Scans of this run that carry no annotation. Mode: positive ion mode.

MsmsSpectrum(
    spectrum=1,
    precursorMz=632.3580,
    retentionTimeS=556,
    peaks={
    164.1084: 45,
    191.0888: 95,
    260.8753: 52,
    433.2229: 36,
    438.2824: 45,
    545.1355: 63,
    547.7844: 73,
    583.3693: 36,
    592.2626: 68,
    603.3495: 100
}
)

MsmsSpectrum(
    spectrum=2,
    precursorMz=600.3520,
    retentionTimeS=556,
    peaks={
    191.1325: 54,
    192.0499: 94,
    225.0836: 54,
    229.0617: 56,
    269.1684: 100,
    321.1609: 52,
    327.8165: 64,
    357.1511: 56,
    559.2885: 66,
    583.4244: 76
}
)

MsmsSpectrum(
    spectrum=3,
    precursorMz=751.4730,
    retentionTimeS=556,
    peaks={
    292.2392: 10,
    357.1390: 16,
    417.1924: 13,
    493.0821: 11,
    615.2654: 10,
    669.2957: 18,
    670.3347: 25,
    683.9326: 20,
    691.3231: 19,
    751.4733: 100
}
)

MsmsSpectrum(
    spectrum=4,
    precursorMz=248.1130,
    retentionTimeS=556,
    peaks={
    124.0832: 14,
    177.0689: 14,
    196.8577: 13,
    206.1011: 48,
    207.1129: 44,
    220.1137: 14,
    221.1013: 15,
    232.1114: 100,
    233.1133: 44,
    233.1243: 66
}
)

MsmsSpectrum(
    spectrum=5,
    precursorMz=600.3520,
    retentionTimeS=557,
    peaks={
    117.0968: 100,
    201.1633: 31,
    357.1553: 37,
    385.1834: 56,
    467.0490: 40,
    501.2507: 44,
    568.3648: 42,
    577.9916: 60,
    584.3157: 31,
    592.3087: 31
}
)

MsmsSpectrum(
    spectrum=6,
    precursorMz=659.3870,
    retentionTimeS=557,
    peaks={
    172.1149: 44,
    334.1754: 44,
    336.1048: 100,
    365.1949: 51,
    367.1241: 45,
    447.2767: 42,
    492.3503: 60,
    532.1190: 45,
    532.3673: 45,
    581.3601: 98
}
)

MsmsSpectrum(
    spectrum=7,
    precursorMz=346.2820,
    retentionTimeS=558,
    peaks={
    143.0934: 13,
    222.9744: 10,
    223.9876: 9,
    255.1453: 11,
    259.0643: 10,
    259.0782: 11,
    328.2578: 9,
    328.2928: 50,
    328.3078: 100,
    329.3032: 33
}
)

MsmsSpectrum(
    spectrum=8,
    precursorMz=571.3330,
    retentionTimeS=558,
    peaks={
    85.0320: 71,
    105.0284: 74,
    187.1147: 86,
    273.1548: 83,
    275.1713: 100,
    347.2265: 86,
    357.2007: 100,
    360.1582: 86,
    469.2575: 94,
    497.2664: 83
}
)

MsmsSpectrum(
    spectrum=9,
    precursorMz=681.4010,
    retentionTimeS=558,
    peaks={
    87.0485: 53,
    215.2709: 23,
    413.1564: 23,
    481.1701: 48,
    636.5645: 23,
    641.2903: 39,
    641.3609: 27,
    652.2656: 29,
    659.3453: 23,
    681.3918: 100
}
)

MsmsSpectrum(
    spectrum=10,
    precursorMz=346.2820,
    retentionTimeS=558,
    peaks={
    213.0516: 9,
    222.9757: 10,
    222.9885: 17,
    230.1986: 12,
    259.0675: 38,
    305.1852: 9,
    310.2074: 11,
    328.3021: 100,
    329.2936: 9,
    329.3093: 14
}
)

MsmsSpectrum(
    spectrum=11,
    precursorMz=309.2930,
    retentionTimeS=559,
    peaks={
    154.1325: 45,
    186.8972: 35,
    200.8857: 54,
    207.1177: 53,
    210.1228: 35,
    235.0597: 38,
    238.1637: 33,
    259.1407: 56,
    268.3120: 51,
    292.1418: 100
}
)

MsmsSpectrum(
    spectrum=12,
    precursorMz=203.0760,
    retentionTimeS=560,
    peaks={
    105.0711: 56,
    121.0662: 89,
    142.0768: 78,
    145.0642: 70,
    146.0714: 77,
    160.0886: 57,
    161.0971: 100,
    170.0718: 51,
    174.0684: 80,
    185.0958: 54
}
)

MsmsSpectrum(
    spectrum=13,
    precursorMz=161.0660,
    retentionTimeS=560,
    peaks={
    77.0378: 25,
    91.0526: 26,
    105.0720: 49,
    121.0629: 44,
    121.0713: 58,
    128.0651: 44,
    131.0500: 100,
    145.0657: 82,
    146.0709: 51,
    146.0787: 42
}
)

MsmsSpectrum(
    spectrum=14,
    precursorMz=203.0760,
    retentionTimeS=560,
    peaks={
    91.0552: 39,
    105.0730: 46,
    121.0686: 91,
    129.0689: 37,
    142.0808: 96,
    145.0669: 80,
    146.0693: 38,
    146.0788: 52,
    161.0965: 100,
    170.0739: 52
}
)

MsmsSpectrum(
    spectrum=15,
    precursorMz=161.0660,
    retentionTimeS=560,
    peaks={
    91.0553: 29,
    103.0618: 22,
    105.0706: 81,
    117.0660: 24,
    121.0602: 36,
    121.0670: 50,
    128.0617: 37,
    131.0496: 78,
    145.0668: 60,
    146.0725: 100
}
)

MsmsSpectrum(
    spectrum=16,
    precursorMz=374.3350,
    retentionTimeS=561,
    peaks={
    88.0776: 6,
    118.0853: 8,
    122.0856: 4,
    293.2049: 5,
    326.3416: 100,
    327.3412: 14,
    356.3553: 7,
    356.3693: 9,
    357.3495: 4,
    358.1242: 4
}
)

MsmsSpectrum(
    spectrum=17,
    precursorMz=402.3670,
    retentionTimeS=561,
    peaks={
    105.0366: 6,
    105.0413: 9,
    177.9988: 5,
    315.1267: 5,
    340.3629: 100,
    341.3596: 5,
    362.1075: 5,
    362.2209: 5,
    384.2490: 6,
    384.3980: 5
}
)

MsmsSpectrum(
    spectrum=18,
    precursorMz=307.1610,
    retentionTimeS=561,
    peaks={
    98.9862: 22,
    147.1202: 14,
    223.1242: 10,
    246.0291: 7,
    261.0703: 7,
    262.0932: 9,
    278.0856: 10,
    289.2272: 8,
    290.1153: 100,
    291.1187: 53
}
)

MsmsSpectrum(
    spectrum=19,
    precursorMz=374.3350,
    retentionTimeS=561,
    peaks={
    88.0745: 4,
    88.0802: 5,
    118.0946: 3,
    122.0794: 4,
    229.1934: 4,
    293.1967: 9,
    294.3169: 5,
    326.3424: 100,
    327.3402: 9,
    327.3497: 7
}
)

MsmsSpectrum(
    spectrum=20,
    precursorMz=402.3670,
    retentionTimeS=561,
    peaks={
    140.0496: 9,
    238.8588: 10,
    287.1710: 8,
    304.2066: 7,
    313.2350: 7,
    340.3577: 100,
    341.3570: 9,
    342.1697: 7,
    353.8022: 11,
    362.1895: 7
}
)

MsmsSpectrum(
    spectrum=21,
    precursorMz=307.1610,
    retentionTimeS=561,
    peaks={
    225.0525: 16,
    246.1422: 10,
    261.0685: 15,
    261.0789: 9,
    275.0899: 40,
    276.0973: 20,
    278.2241: 11,
    290.1169: 100,
    291.0754: 15,
    291.1135: 47
}
)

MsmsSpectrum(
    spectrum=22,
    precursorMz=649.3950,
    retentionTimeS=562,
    peaks={
    85.0683: 51,
    144.0788: 70,
    226.1430: 52,
    230.1249: 38,
    317.2014: 51,
    365.1531: 100,
    568.0488: 53,
    587.3767: 32,
    603.4361: 51,
    609.2003: 47
}
)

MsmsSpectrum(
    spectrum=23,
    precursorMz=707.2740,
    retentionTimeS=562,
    peaks={
    177.1264: 7,
    357.1526: 12,
    365.1372: 100,
    366.1263: 7,
    366.1413: 19,
    366.1551: 7,
    373.1247: 7,
    373.1366: 21,
    518.1857: 8,
    689.4246: 6
}
)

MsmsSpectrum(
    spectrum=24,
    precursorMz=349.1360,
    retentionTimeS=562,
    peaks={
    105.0341: 54,
    112.9951: 17,
    129.0505: 11,
    163.0731: 15,
    169.0841: 42,
    185.0807: 13,
    199.1600: 15,
    227.1241: 100,
    227.1332: 32,
    228.1316: 24
}
)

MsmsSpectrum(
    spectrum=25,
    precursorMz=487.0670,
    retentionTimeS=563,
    peaks={
    153.0376: 34,
    191.0035: 43,
    239.0063: 33,
    259.1801: 36,
    297.1122: 39,
    365.1426: 100,
    365.1584: 69,
    369.1650: 66,
    376.1152: 33,
    447.2481: 34
}
)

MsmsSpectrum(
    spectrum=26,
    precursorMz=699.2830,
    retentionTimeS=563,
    peaks={
    232.1395: 9,
    283.1854: 7,
    357.1470: 34,
    357.1585: 60,
    365.1358: 100,
    365.1598: 30,
    366.1379: 21,
    555.2559: 7,
    591.3301: 7,
    659.3423: 7
}
)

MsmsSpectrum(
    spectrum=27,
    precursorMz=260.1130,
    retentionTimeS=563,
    peaks={
    67.0575: 20,
    81.0779: 35,
    91.0612: 22,
    118.0862: 17,
    131.0909: 36,
    199.0244: 18,
    244.1145: 42,
    245.1148: 100,
    245.1297: 82,
    246.1289: 49
}
)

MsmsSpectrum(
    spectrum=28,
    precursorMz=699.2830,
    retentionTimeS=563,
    peaks={
    357.1338: 15,
    357.1493: 46,
    365.1360: 100,
    366.1407: 42,
    397.1815: 7,
    495.2582: 5,
    546.0158: 5,
    560.3860: 13,
    625.3418: 9,
    678.9791: 8
}
)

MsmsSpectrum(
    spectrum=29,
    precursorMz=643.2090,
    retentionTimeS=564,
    peaks={
    206.0482: 3,
    283.2633: 3,
    327.0803: 3,
    358.1447: 4,
    365.1338: 100,
    365.1486: 22,
    366.1376: 21,
    513.1365: 3,
    531.3013: 4,
    600.3660: 6
}
)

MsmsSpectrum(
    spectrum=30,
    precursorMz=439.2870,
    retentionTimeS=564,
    peaks={
    79.0603: 2,
    186.9301: 2,
    221.9966: 2,
    293.1875: 2,
    353.1980: 3,
    357.1489: 100,
    358.1443: 13,
    358.1613: 8,
    392.3118: 11,
    439.2830: 4
}
)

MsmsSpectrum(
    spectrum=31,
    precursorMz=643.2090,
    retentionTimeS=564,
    peaks={
    301.1836: 3,
    302.0929: 4,
    365.1402: 100,
    366.1437: 25,
    421.2201: 3,
    444.1750: 3,
    488.2431: 3,
    565.1664: 3,
    598.2502: 5,
    603.1638: 4
}
)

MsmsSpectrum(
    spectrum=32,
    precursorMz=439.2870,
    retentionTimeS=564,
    peaks={
    123.1169: 5,
    189.1285: 5,
    241.9796: 5,
    266.1765: 20,
    347.2795: 7,
    357.1458: 100,
    357.1624: 65,
    358.1498: 36,
    358.1642: 17,
    392.3361: 6
}
)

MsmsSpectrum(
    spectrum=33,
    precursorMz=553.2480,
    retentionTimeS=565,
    peaks={
    127.0798: 48,
    188.1039: 38,
    196.1537: 60,
    299.0765: 57,
    333.0992: 53,
    371.1702: 36,
    431.1629: 67,
    433.6576: 39,
    469.1525: 100,
    473.1505: 36
}
)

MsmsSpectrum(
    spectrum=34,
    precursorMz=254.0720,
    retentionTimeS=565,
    peaks={
    79.0572: 92,
    100.0793: 56,
    109.1021: 61,
    135.1179: 51,
    148.0883: 53,
    172.0764: 54,
    210.0944: 100,
    225.1066: 56,
    238.0708: 63,
    239.0822: 52
}
)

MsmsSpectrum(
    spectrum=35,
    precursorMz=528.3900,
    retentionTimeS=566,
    peaks={
    89.0592: 25,
    133.0864: 100,
    177.1164: 37,
    202.1521: 32,
    241.2066: 33,
    338.1720: 23,
    357.8095: 27,
    371.2270: 47,
    401.2249: 25,
    455.2038: 34
}
)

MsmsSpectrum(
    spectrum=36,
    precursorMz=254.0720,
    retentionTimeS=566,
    peaks={
    95.0853: 100,
    139.0569: 37,
    151.0817: 41,
    166.0983: 77,
    171.1033: 45,
    172.1667: 55,
    172.1734: 41,
    225.1445: 58,
    238.1205: 53,
    240.0077: 51
}
)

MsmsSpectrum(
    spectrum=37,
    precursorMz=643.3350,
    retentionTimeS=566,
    peaks={
    89.0628: 13,
    304.1759: 12,
    365.1372: 100,
    365.1555: 20,
    366.1409: 13,
    366.1641: 13,
    367.1356: 18,
    519.2552: 13,
    562.4001: 11,
    562.5074: 9
}
)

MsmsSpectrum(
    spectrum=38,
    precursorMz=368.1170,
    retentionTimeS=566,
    peaks={
    177.0953: 6,
    202.1022: 9,
    223.0932: 10,
    224.9104: 16,
    235.1443: 14,
    289.1613: 15,
    307.1227: 7,
    324.3244: 100,
    327.1461: 11,
    328.1271: 7
}
)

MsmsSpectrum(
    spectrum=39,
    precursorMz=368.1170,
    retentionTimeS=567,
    peaks={
    151.0736: 11,
    246.1104: 8,
    280.1642: 7,
    291.1812: 6,
    309.1684: 7,
    324.3283: 100,
    324.3404: 32,
    327.1645: 7,
    327.2309: 11,
    350.2911: 10
}
)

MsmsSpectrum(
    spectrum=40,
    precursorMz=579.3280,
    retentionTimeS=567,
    peaks={
    149.0161: 50,
    262.1410: 48,
    308.1031: 57,
    367.0869: 50,
    381.0383: 48,
    452.2120: 100,
    475.2093: 98,
    492.2416: 50,
    556.0008: 64,
    570.3275: 50
}
)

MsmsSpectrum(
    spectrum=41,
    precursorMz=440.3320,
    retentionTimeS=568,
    peaks={
    89.0585: 33,
    89.0646: 19,
    133.0871: 100,
    177.1127: 23,
    195.1283: 17,
    239.1586: 7,
    283.1808: 12,
    358.1561: 23,
    376.3020: 6,
    400.1902: 5
}
)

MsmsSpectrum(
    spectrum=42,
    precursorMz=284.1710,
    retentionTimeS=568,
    peaks={
    95.0846: 22,
    95.0937: 26,
    103.0585: 17,
    109.1029: 17,
    185.1265: 23,
    200.1140: 22,
    214.1235: 25,
    225.1555: 31,
    266.1910: 100,
    284.1745: 27
}
)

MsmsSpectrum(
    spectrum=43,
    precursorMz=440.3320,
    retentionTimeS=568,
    peaks={
    67.9251: 11,
    85.1054: 19,
    89.0613: 100,
    133.0826: 38,
    133.0927: 47,
    210.1498: 11,
    239.1555: 11,
    283.1716: 20,
    307.1883: 11,
    358.1524: 23
}
)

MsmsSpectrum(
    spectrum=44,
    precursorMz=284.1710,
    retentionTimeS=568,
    peaks={
    91.0517: 60,
    174.0986: 55,
    186.0984: 56,
    213.1514: 69,
    214.1210: 58,
    227.1740: 59,
    242.1449: 61,
    266.1857: 100,
    266.1991: 62,
    267.1935: 89
}
)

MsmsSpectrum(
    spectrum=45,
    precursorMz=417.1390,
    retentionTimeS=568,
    peaks={
    161.1372: 18,
    263.1378: 8,
    276.0058: 9,
    288.1465: 7,
    290.1846: 15,
    334.8404: 10,
    359.1582: 12,
    377.1921: 100,
    399.1758: 9,
    399.3546: 11
}
)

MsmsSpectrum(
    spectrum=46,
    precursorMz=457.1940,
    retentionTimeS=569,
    peaks={
    167.0026: 6,
    335.1539: 100,
    336.1564: 5,
    357.1510: 11,
    359.1434: 8,
    363.2191: 5,
    376.1784: 31,
    376.2044: 10,
    376.2881: 5,
    417.1598: 8
}
)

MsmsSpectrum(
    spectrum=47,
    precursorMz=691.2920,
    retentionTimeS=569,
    peaks={
    217.0787: 32,
    227.1984: 24,
    301.1746: 14,
    325.1758: 18,
    357.1363: 37,
    357.1534: 100,
    548.9349: 21,
    551.2923: 30,
    624.3009: 18,
    631.3304: 14
}
)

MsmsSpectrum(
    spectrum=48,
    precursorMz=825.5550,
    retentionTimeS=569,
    peaks={
    356.0861: 7,
    610.2822: 5,
    614.0509: 9,
    658.3807: 10,
    702.0583: 5,
    715.0600: 5,
    746.4211: 5,
    785.2873: 5,
    807.5429: 6,
    825.5513: 100
}
)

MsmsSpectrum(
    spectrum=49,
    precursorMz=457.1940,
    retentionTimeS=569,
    peaks={
    313.1808: 8,
    335.1530: 100,
    357.1406: 7,
    358.1532: 6,
    359.1368: 5,
    376.1766: 13,
    376.1941: 7,
    399.2257: 5,
    417.2358: 4,
    429.1891: 10
}
)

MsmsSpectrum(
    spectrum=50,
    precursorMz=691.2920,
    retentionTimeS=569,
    peaks={
    250.1227: 6,
    268.2421: 6,
    357.1492: 100,
    358.1433: 9,
    358.1593: 7,
    580.3233: 6,
    603.1182: 5,
    668.3422: 8,
    674.4219: 7,
    677.4062: 6
}
)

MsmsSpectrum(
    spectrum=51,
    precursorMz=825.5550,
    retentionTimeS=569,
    peaks={
    323.2374: 5,
    487.3014: 4,
    495.7590: 5,
    529.7698: 4,
    607.3269: 4,
    658.8932: 4,
    676.2307: 4,
    727.7731: 4,
    809.4719: 4,
    825.5604: 100
}
)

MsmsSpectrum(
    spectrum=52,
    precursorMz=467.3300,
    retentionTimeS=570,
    peaks={
    89.0560: 20,
    89.0654: 29,
    133.0863: 100,
    141.1711: 19,
    267.0299: 18,
    305.8961: 22,
    323.2401: 13,
    426.2819: 13,
    427.1757: 19,
    438.2055: 17
}
)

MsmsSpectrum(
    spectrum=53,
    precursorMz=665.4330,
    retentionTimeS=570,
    peaks={
    100.1146: 76,
    178.1244: 75,
    274.7933: 49,
    401.1367: 61,
    458.1374: 53,
    530.3276: 86,
    605.3764: 65,
    617.8642: 78,
    629.3547: 100,
    644.6921: 75
}
)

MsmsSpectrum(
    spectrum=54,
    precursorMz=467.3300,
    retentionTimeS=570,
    peaks={
    85.1022: 24,
    89.0594: 79,
    133.0863: 100,
    177.0666: 36,
    195.1107: 32,
    197.1680: 26,
    332.0215: 37,
    339.1824: 75,
    355.1313: 24,
    385.8629: 55
}
)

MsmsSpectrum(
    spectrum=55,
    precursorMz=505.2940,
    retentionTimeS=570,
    peaks={
    141.0242: 100,
    279.2216: 40,
    296.0249: 39,
    367.1090: 65,
    371.0680: 44,
    371.8803: 44,
    382.1801: 52,
    424.1400: 48,
    437.2962: 51,
    471.2282: 40
}
)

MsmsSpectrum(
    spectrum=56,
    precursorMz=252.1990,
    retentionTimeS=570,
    peaks={
    95.0877: 26,
    107.0508: 26,
    111.0875: 26,
    171.1191: 29,
    179.0908: 46,
    194.1037: 32,
    196.0997: 32,
    211.0976: 28,
    223.1365: 100,
    237.1633: 29
}
)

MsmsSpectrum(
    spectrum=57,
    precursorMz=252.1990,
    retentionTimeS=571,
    peaks={
    100.9970: 77,
    151.1122: 36,
    154.1250: 40,
    209.1241: 70,
    209.1332: 35,
    210.0871: 52,
    234.1373: 60,
    236.0311: 35,
    237.1228: 100,
    238.1474: 88
}
)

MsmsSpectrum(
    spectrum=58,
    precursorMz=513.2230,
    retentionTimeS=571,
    peaks={
    138.1045: 43,
    214.0904: 42,
    214.1294: 100,
    338.2126: 42,
    343.1541: 42,
    351.1277: 55,
    357.1519: 43,
    415.2295: 65,
    430.6931: 43,
    497.2164: 55
}
)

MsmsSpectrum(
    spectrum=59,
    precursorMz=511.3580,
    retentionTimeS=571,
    peaks={
    89.0645: 100,
    133.0839: 71,
    133.0909: 31,
    177.1116: 33,
    196.0948: 17,
    309.0516: 20,
    340.0379: 19,
    433.2558: 16,
    441.9016: 58,
    493.2926: 21
}
)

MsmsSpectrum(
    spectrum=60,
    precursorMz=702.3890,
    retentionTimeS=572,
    peaks={
    101.0604: 46,
    116.0819: 49,
    217.1413: 41,
    227.2009: 40,
    247.1057: 100,
    375.1631: 65,
    601.6520: 44,
    622.3448: 49,
    657.2624: 49,
    661.3067: 56
}
)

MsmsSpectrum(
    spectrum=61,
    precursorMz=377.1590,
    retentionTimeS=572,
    peaks={
    81.0705: 58,
    95.0169: 60,
    219.1593: 60,
    246.1438: 71,
    249.1097: 81,
    305.1850: 100,
    310.1906: 73,
    336.1899: 73,
    341.2162: 79,
    377.1546: 77
}
)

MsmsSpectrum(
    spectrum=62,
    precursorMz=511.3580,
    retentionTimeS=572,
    peaks={
    79.0559: 29,
    89.0551: 27,
    89.0607: 46,
    133.0845: 100,
    133.0917: 62,
    159.0844: 26,
    195.1237: 38,
    245.1242: 26,
    455.2167: 48,
    466.2597: 27
}
)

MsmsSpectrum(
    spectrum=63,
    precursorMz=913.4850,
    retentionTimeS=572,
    peaks={
    207.0665: 1,
    527.3498: 2,
    632.0798: 1,
    667.3500: 2,
    781.3342: 2,
    793.9063: 2,
    868.2873: 1,
    881.4048: 1,
    903.4729: 1,
    913.4827: 100
}
)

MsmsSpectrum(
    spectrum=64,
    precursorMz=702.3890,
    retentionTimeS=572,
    peaks={
    215.0741: 33,
    309.1749: 33,
    335.1643: 36,
    357.1502: 85,
    421.3181: 31,
    586.3248: 34,
    622.4754: 43,
    657.2112: 100,
    666.2039: 34,
    673.4148: 54
}
)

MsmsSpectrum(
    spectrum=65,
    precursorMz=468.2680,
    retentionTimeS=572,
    peaks={
    181.0849: 53,
    183.1168: 57,
    211.0299: 47,
    285.1674: 86,
    325.1982: 47,
    331.2002: 100,
    386.2976: 73,
    423.3715: 73,
    427.1971: 45,
    448.7140: 59
}
)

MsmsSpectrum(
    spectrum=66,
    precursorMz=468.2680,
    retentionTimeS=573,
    peaks={
    107.9709: 63,
    112.1137: 80,
    190.8538: 78,
    310.2924: 78,
    331.1252: 73,
    399.2640: 63,
    432.3293: 63,
    450.3040: 67,
    453.9683: 84,
    468.2746: 100
}
)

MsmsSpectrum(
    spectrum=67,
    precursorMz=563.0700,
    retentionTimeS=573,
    peaks={
    183.1797: 40,
    317.2086: 36,
    344.1064: 87,
    361.2098: 36,
    385.2231: 29,
    393.2256: 33,
    405.2438: 100,
    449.7567: 38,
    522.2879: 43,
    546.3055: 83
}
)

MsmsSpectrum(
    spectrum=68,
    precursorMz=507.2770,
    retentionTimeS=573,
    peaks={
    113.0567: 62,
    115.0486: 55,
    213.1433: 55,
    278.9054: 77,
    336.1174: 55,
    352.1830: 100,
    380.1145: 70,
    408.2701: 89,
    426.1447: 74,
    467.2673: 68
}
)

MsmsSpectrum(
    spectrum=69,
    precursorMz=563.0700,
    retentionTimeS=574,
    peaks={
    235.1471: 78,
    250.9845: 59,
    291.2215: 100,
    419.1566: 76,
    434.7930: 61,
    441.0576: 59,
    476.2023: 59,
    481.0803: 56,
    489.2101: 56,
    535.3080: 66
}
)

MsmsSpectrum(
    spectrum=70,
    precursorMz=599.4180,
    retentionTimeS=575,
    peaks={
    71.0889: 17,
    85.0958: 17,
    89.0601: 38,
    89.0659: 13,
    133.0830: 54,
    133.0878: 100,
    134.0916: 14,
    141.1630: 29,
    177.1094: 22,
    363.1806: 17
}
)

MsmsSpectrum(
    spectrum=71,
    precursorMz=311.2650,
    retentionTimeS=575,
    peaks={
    69.0686: 27,
    85.1023: 44,
    109.1080: 34,
    163.1536: 42,
    229.1701: 28,
    265.0980: 37,
    270.2410: 62,
    279.1179: 34,
    294.2218: 51,
    311.2666: 100
}
)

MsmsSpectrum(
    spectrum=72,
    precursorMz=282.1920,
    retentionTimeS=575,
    peaks={
    91.0629: 72,
    93.0648: 55,
    95.0852: 75,
    107.0939: 72,
    134.0974: 100,
    200.1220: 71,
    212.1159: 53,
    239.1422: 74,
    254.1108: 81,
    264.1796: 53
}
)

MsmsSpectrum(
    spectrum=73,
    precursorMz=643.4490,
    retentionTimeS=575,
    peaks={
    89.0610: 100,
    89.0652: 30,
    133.0803: 70,
    133.0884: 38,
    177.1134: 65,
    258.7396: 23,
    419.0431: 31,
    431.6911: 32,
    515.2659: 26,
    628.3447: 26
}
)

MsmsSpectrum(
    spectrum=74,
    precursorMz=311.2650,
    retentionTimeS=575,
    peaks={
    77.0394: 63,
    79.0535: 52,
    83.0915: 53,
    85.1025: 100,
    95.0540: 63,
    95.0809: 79,
    177.1354: 85,
    208.0380: 59,
    279.1340: 95,
    298.0608: 56
}
)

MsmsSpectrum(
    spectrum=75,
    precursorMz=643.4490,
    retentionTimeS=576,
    peaks={
    89.0562: 21,
    89.0624: 28,
    103.0396: 11,
    133.0858: 100,
    133.0961: 21,
    134.0878: 11,
    141.1632: 23,
    177.1140: 35,
    221.1399: 14,
    504.3326: 9
}
)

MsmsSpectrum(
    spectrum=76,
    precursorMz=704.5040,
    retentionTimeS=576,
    peaks={
    89.0587: 22,
    117.0949: 11,
    133.0867: 100,
    141.1626: 15,
    177.1124: 50,
    221.1405: 19,
    273.2390: 9,
    687.4751: 14,
    687.4985: 13,
    688.4946: 14
}
)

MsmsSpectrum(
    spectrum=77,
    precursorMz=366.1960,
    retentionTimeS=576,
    peaks={
    112.1143: 36,
    230.2015: 40,
    233.1497: 28,
    239.0932: 33,
    266.9520: 35,
    279.1732: 38,
    285.0987: 36,
    290.2041: 28,
    325.2061: 100,
    325.2146: 40
}
)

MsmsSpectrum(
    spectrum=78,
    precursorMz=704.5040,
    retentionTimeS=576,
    peaks={
    89.0598: 36,
    89.0671: 17,
    133.0858: 100,
    141.1639: 18,
    177.1121: 49,
    265.1647: 13,
    547.3354: 21,
    687.4919: 32,
    688.4901: 15,
    704.5137: 62
}
)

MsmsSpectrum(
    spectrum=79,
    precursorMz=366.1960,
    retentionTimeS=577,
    peaks={
    121.1051: 49,
    123.0460: 44,
    216.0910: 43,
    249.1412: 50,
    263.1764: 99,
    266.1546: 43,
    289.1676: 59,
    292.1692: 71,
    307.2043: 85,
    325.2087: 100
}
)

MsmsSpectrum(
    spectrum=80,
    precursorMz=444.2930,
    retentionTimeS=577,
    peaks={
    121.0642: 32,
    133.0914: 100,
    147.0779: 28,
    165.0892: 46,
    185.1162: 21,
    233.1900: 60,
    234.1987: 18,
    301.1425: 39,
    315.1779: 57,
    333.1373: 15
}
)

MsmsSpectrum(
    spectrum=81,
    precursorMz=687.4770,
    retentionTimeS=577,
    peaks={
    73.0660: 8,
    89.0606: 43,
    90.0655: 14,
    117.0912: 10,
    133.0863: 100,
    177.1071: 13,
    177.1157: 35,
    221.1328: 17,
    239.1551: 9,
    299.1586: 9
}
)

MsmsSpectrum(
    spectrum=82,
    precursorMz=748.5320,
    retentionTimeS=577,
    peaks={
    89.0591: 28,
    133.0872: 100,
    141.1622: 23,
    177.1125: 79,
    221.1342: 29,
    265.1650: 16,
    274.2572: 19,
    591.3607: 23,
    731.5123: 39,
    732.5139: 30
}
)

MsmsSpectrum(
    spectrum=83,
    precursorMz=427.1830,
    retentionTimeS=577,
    peaks={
    110.0333: 55,
    121.0671: 45,
    123.0397: 33,
    123.0495: 24,
    142.0020: 28,
    209.1237: 24,
    210.0859: 100,
    210.0957: 38,
    322.1864: 27,
    424.0923: 34
}
)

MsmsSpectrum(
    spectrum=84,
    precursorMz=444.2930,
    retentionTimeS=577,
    peaks={
    89.0616: 26,
    121.0669: 100,
    133.0906: 17,
    189.0126: 15,
    261.0570: 20,
    272.1649: 21,
    296.1513: 19,
    301.1500: 25,
    315.1759: 79,
    369.1527: 16
}
)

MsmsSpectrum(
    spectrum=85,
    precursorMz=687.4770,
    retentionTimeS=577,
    peaks={
    85.1028: 11,
    89.0595: 74,
    89.0641: 33,
    133.0858: 100,
    177.1100: 30,
    265.1707: 16,
    297.0891: 17,
    412.7973: 23,
    459.0449: 15,
    563.7740: 15
}
)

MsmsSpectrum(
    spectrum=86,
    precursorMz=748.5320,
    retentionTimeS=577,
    peaks={
    89.0603: 53,
    133.0865: 100,
    141.1638: 25,
    177.1120: 44,
    221.1399: 16,
    591.3427: 13,
    591.3712: 22,
    731.5040: 19,
    731.5277: 15,
    732.5303: 11
}
)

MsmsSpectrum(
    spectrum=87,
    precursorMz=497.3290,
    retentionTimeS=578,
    peaks={
    89.0589: 78,
    151.0869: 88,
    173.1357: 58,
    232.1452: 85,
    304.2194: 100,
    348.0815: 63,
    396.7251: 63,
    401.3344: 56,
    409.0269: 58,
    489.2464: 54
}
)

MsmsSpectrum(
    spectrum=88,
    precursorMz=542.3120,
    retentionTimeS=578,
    peaks={
    283.2603: 48,
    377.1695: 33,
    398.2938: 56,
    399.2719: 89,
    412.1291: 85,
    419.7619: 31,
    441.8011: 52,
    476.3213: 100,
    498.3249: 48,
    529.5222: 42
}
)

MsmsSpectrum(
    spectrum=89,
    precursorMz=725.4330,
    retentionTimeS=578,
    peaks={
    290.1324: 65,
    328.3398: 84,
    428.2163: 71,
    444.0522: 100,
    483.2451: 64,
    555.2017: 48,
    620.0295: 93,
    638.3180: 45,
    653.2734: 90,
    684.6153: 48
}
)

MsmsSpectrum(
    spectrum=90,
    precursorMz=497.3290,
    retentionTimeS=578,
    peaks={
    102.0648: 63,
    141.0865: 38,
    175.1352: 31,
    324.1779: 35,
    341.1877: 31,
    363.3101: 38,
    379.1857: 36,
    387.1953: 100,
    391.2447: 34,
    457.2819: 36
}
)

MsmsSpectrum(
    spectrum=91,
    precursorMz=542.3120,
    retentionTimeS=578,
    peaks={
    150.1001: 83,
    177.1208: 87,
    185.1238: 77,
    245.0883: 72,
    264.0913: 57,
    349.0797: 66,
    360.1900: 62,
    483.3567: 100,
    525.0528: 60,
    525.2488: 64
}
)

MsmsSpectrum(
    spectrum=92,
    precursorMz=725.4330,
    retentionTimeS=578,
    peaks={
    164.0811: 3,
    242.8493: 3,
    377.0651: 6,
    396.2133: 3,
    469.1052: 3,
    619.3184: 3,
    635.6674: 3,
    637.3728: 3,
    655.9270: 3,
    725.4427: 100
}
)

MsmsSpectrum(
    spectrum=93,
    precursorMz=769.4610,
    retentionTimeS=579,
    peaks={
    172.1035: 2,
    432.2684: 1,
    483.1840: 2,
    491.3076: 2,
    541.0209: 2,
    546.3624: 2,
    554.2378: 2,
    659.3247: 2,
    711.3201: 2,
    769.4691: 100
}
)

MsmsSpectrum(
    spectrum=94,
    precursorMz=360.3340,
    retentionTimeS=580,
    peaks={
    91.0550: 44,
    92.0563: 2,
    268.3019: 100,
    269.3017: 13,
    319.2249: 3
}
)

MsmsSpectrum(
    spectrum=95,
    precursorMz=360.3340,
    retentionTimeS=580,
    peaks={
    91.0540: 73,
    241.1568: 3,
    250.1043: 3,
    268.3001: 100,
    269.3018: 6,
    269.3145: 4,
    301.1778: 2,
    306.1543: 3,
    321.1859: 3,
    342.3192: 6
}
)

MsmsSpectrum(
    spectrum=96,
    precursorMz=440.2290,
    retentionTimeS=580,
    peaks={
    89.0583: 70,
    102.0650: 54,
    102.0748: 79,
    133.0841: 76,
    133.0926: 100,
    202.1805: 44,
    265.1764: 45,
    308.3015: 50,
    324.8870: 38,
    336.1947: 50
}
)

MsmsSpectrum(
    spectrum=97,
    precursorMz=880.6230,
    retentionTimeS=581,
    peaks={
    133.0880: 15,
    221.1384: 4,
    265.1664: 4,
    309.1964: 5,
    723.4464: 4,
    863.6001: 11,
    863.6254: 4,
    864.5761: 3,
    864.6044: 6,
    880.6198: 100
}
)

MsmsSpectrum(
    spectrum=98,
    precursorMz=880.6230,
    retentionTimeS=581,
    peaks={
    89.0620: 3,
    133.0851: 13,
    134.0943: 3,
    177.1133: 5,
    221.1422: 4,
    265.1724: 4,
    273.2457: 3,
    863.6016: 23,
    864.6038: 12,
    880.6260: 100
}
)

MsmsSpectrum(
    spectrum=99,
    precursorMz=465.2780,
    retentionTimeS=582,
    peaks={
    89.0642: 14,
    133.0835: 10,
    133.0888: 9,
    166.0885: 14,
    166.1326: 16,
    177.1125: 16,
    333.1855: 8,
    376.3181: 100,
    376.3361: 17,
    437.2555: 9
}
)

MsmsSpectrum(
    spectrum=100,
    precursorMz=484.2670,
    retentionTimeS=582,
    peaks={
    89.0573: 65,
    89.0633: 67,
    124.0853: 71,
    133.0839: 46,
    133.0906: 100,
    145.0267: 51,
    418.2282: 39,
    440.2546: 67,
    455.2955: 32,
    462.2696: 41
}
)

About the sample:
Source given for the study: cover crops
Study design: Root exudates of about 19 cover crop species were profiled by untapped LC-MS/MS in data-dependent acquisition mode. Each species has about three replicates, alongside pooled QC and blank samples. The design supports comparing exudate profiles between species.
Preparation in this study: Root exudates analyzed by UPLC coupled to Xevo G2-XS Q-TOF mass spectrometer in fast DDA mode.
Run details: material: root exudate
Project: CoverCrop RootExudates LCMS/MS DDA
Tags: cover crops
